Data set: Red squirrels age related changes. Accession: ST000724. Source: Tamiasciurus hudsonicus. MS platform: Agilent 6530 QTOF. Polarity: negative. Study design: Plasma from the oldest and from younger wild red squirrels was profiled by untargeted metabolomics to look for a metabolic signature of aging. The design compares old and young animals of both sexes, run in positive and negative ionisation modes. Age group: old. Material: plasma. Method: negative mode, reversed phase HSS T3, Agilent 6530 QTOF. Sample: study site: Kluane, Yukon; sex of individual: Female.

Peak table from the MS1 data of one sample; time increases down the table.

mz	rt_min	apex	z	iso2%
283.133	8.66	2.9e3	1	-
221.133	8.66	2.9e3	-	-
445.061	8.66	1.6e3	1	-
391.140	8.67	4.9e3	1	-
408.130	8.67	2.2e3	1	-
347.304	8.67	2.0e3	-	-
819.143	8.68	3.9e3	-	-
443.107	8.68	1.8e3	1	-
755.249	8.68	1.4e3	1	-
509.972	8.69	4.9e3	-	-
783.184	8.69	1.4e3	-	-
521.238	8.69	1.8e3	-	-
175.097	8.70	2.0e3	-	-
415.129	8.70	1.8e3	-	-
491.062	8.70	1.6e3	1	-
441.122	8.70	1.4e3	-	-
565.989	8.70	1.3e3	1	76
781.225	8.71	5.0e3	1	-
475.093	8.71	4.6e3	1	-
771.218	8.72	2.1e3	1	48
481.109	8.73	4.8e3	1	-
471.073	8.74	2.8e3	1	34
245.138	8.74	1.4e3	-	-
157.086	8.74	1.7e3	-	-
187.098	8.75	1.6e3	-	-
201.113	8.75	1.3e3	-	-
405.113	8.84	1.3e3	-	-
145.086	8.85	2.1e3	-	-
219.123	8.86	1.9e3	-	-
217.107	8.88	2.1e3	-	-
143.071	8.89	6.3e3	1	-
275.103	8.91	1.4e3	-	-
257.819	8.93	2.3e3	-	-
190.928	8.93	1.5e3	-	-
359.126	8.94	1.6e3	-	-
325.093	8.98	3.1e3	1	-
255.822	8.99	2.3e3	-	-
179.055	8.99	1.3e3	-	-
207.930	8.99	1.2e3	-	-
242.944	8.99	1.3e3	-	-
509.239	9.03	1.3e3	-	-
507.991	9.06	1.8e3	-	-
348.318	9.06	1.4e3	-	-
159.102	9.06	1.4e3	-	-
382.151	9.07	4.4e3	-	-
473.093	9.07	2.9e3	1	41
509.989	9.07	1.8e3	-	-
483.124	9.08	3.7e3	1	-
473.023	9.08	2.3e3	-	-
475.020	9.08	1.6e3	-	-
785.245	9.08	1.6e3	-	-
775.245	9.08	1.5e3	1	50
477.106	9.09	2.7e3	1	-
309.045	9.11	1.6e3	-	-
207.051	9.25	1.5e3	-	-
429.177	9.26	3.7e3	1	-
179.041	9.29	1.7e3	-	-
363.182	9.29	1.5e3	-	-
242.944	9.29	1.5e3	-	-
361.098	9.32	1.5e3	-	-
529.266	9.33	2.6e3	1	-
140.986	9.41	3.7e3	-	-
349.108	9.47	1.7e3	-	-
313.129	9.47	1.5e3	-	-
343.086	9.49	1.7e3	1	-
345.116	9.49	1.2e3	-	-
529.265	9.53	1.7e3	1	-
345.132	9.56	2.6e3	1	-
229.108	9.58	1.4e3	-	-
347.150	9.66	1.3e3	-	-
185.081	9.67	7.0e3	1	-
265.075	9.69	3.4e3	1	-
267.123	9.73	3.6e3	1	-
743.335	9.74	4.5e3	2	-
491.157	9.74	1.6e3	1	-
216.965	9.76	1.7e3	-	-
230.082	9.77	4.7e3	1	-
257.100	9.77	1.2e3	-	-
355.104	9.80	1.9e3	-	-
303.109	9.82	1.4e3	-	-
317.116	9.84	1.5e3	-	-
217.107	9.86	1.6e3	-	-
145.086	9.90	1.7e3	-	-
186.113	9.93	2.2e3	-	-
221.946	9.97	1.3e3	-	-
429.177	10.09	1.4e3	-	-
311.113	10.10	1.6e3	-	-
523.218	10.11	1.7e3	1	-
311.116	10.12	1.3e3	-	-
281.083	10.13	1.9e3	-	-
190.928	10.14	1.6e3	-	-
327.145	10.17	4.5e3	1	9
319.113	10.17	1.3e3	-	-
317.116	10.18	4.4e3	-	-
319.117	10.18	1.6e3	-	-
257.100	10.19	1.3e3	-	-
187.097	10.24	1.7e3	-	-
143.107	10.25	1.9e3	-	-
164.927	10.25	1.8e3	-	-
242.944	10.26	1.8e3	-	-
213.074	10.33	1.4e3	-	-
515.284	10.39	1.4e3	1	-
180.973	10.45	2.0e3	-	-
161.045	10.47	1.6e3	-	-
361.107	10.50	1.2e3	-	-
221.946	10.50	1.3e3	-	-
259.818	10.52	1.2e3	-	-
295.119	10.53	4.2e3	-	-
245.138	10.58	1.8e3	-	-
188.071	10.59	1.8e3	-	-
377.071	10.61	3.1e3	1	-
186.114	10.65	3.2e3	-	-
271.117	10.65	1.3e3	-	-
207.928	10.66	1.3e3	-	-
179.037	10.68	2.1e3	-	-
495.129	10.70	1.8e3	1	-
531.103	10.70	1.7e3	1	-
541.133	10.72	2.1e3	-	-
361.151	10.72	1.2e3	-	-
180.973	10.75	2.2e3	-	-
525.234	10.76	1.4e3	1	-
487.304	10.83	1.5e3	-	-
189.113	10.83	1.3e3	-	-
215.870	10.83	1.2e3	-	-
313.130	10.86	4.1e3	1	-
359.135	10.87	6.8e3	1	8
363.182	10.90	1.6e3	-	-
207.050	10.90	1.6e3	-	-
343.086	10.90	2.2e3	1	-
343.088	10.91	2.0e3	-	-
277.127	10.93	1.8e3	-	-
209.079	10.95	7.4e3	-	-
247.155	10.95	2.2e3	1	-
333.154	10.95	2.4e3	1	-
277.066	10.95	1.3e3	-	-
317.123	10.99	1.5e3	-	-
217.047	11.03	1.5e3	-	-
149.060	11.04	4.0e3	-	-
309.903	11.04	1.9e3	-	-
311.900	11.05	1.6e3	-	-
245.139	11.14	3.0e3	-	-
178.051	11.15	1.6e3	-	-
265.851	11.22	1.3e3	-	-
359.171	11.23	5.3e3	1	-
207.069	11.24	1.6e3	-	-
271.117	11.25	1.5e3	-	-
413.166	11.25	4.2e3	1	-
235.925	11.28	1.3e3	-	-
171.102	11.29	6.1e3	1	-
509.238	11.31	1.8e3	1	-
423.202	11.34	2.1e3	1	-
361.150	11.35	2.8e3	-	-
665.285	11.35	1.9e3	2	-
309.101	11.50	2.2e3	-	-
179.055	11.50	1.5e3	-	-
207.051	11.53	1.3e3	-	-
215.869	11.55	1.4e3	-	-
243.123	11.58	3.1e3	1	-
173.118	11.58	1.5e3	-	-
199.097	11.61	3.3e3	1	-
445.190	11.62	2.3e3	1	-
451.182	11.64	1.6e3	1	-
201.113	11.64	1.5e3	-	-
441.156	11.64	1.3e3	-	-
427.179	11.65	3.7e3	1	-
525.234	11.65	1.3e3	-	-
527.249	11.70	1.3e3	1	-
243.124	11.73	1.8e3	-	-
213.082	11.74	1.2e3	-	-
359.173	11.75	1.5e3	-	-
178.050	11.79	1.8e3	-	-
273.167	11.81	1.6e3	-	-
203.129	11.86	5.1e3	1	-
225.112	11.88	1.5e3	-	-
261.089	11.91	1.4e3	-	-
227.089	11.92	1.9e3	-	-
215.868	11.94	1.5e3	-	-
243.124	11.96	2.3e3	-	-
427.179	11.99	3.5e3	-	-
245.139	11.99	2.7e3	1	-
248.959	11.99	1.3e3	-	-
443.192	12.00	4.7e3	1	-
273.171	12.02	5.5e3	1	-
279.068	12.03	1.7e3	1	-
325.129	12.06	2.1e3	1	-
389.124	12.07	5.5e3	1	-
553.228	12.08	1.8e3	1	-
405.176	12.10	1.3e3	-	-
347.151	12.10	5.1e3	1	-
427.168	12.10	2.1e3	1	-
527.250	12.12	2.5e3	1	-
207.930	12.18	1.5e3	-	-
273.170	12.24	4.2e3	1	-
595.238	12.26	1.4e3	1	-
225.109	12.30	1.8e3	-	-
219.846	12.30	2.0e3	-	-
169.086	12.30	1.3e3	-	-
199.097	12.32	3.3e3	1	-
331.132	12.32	1.5e3	-	-
134.866	12.33	2.0e3	-	-
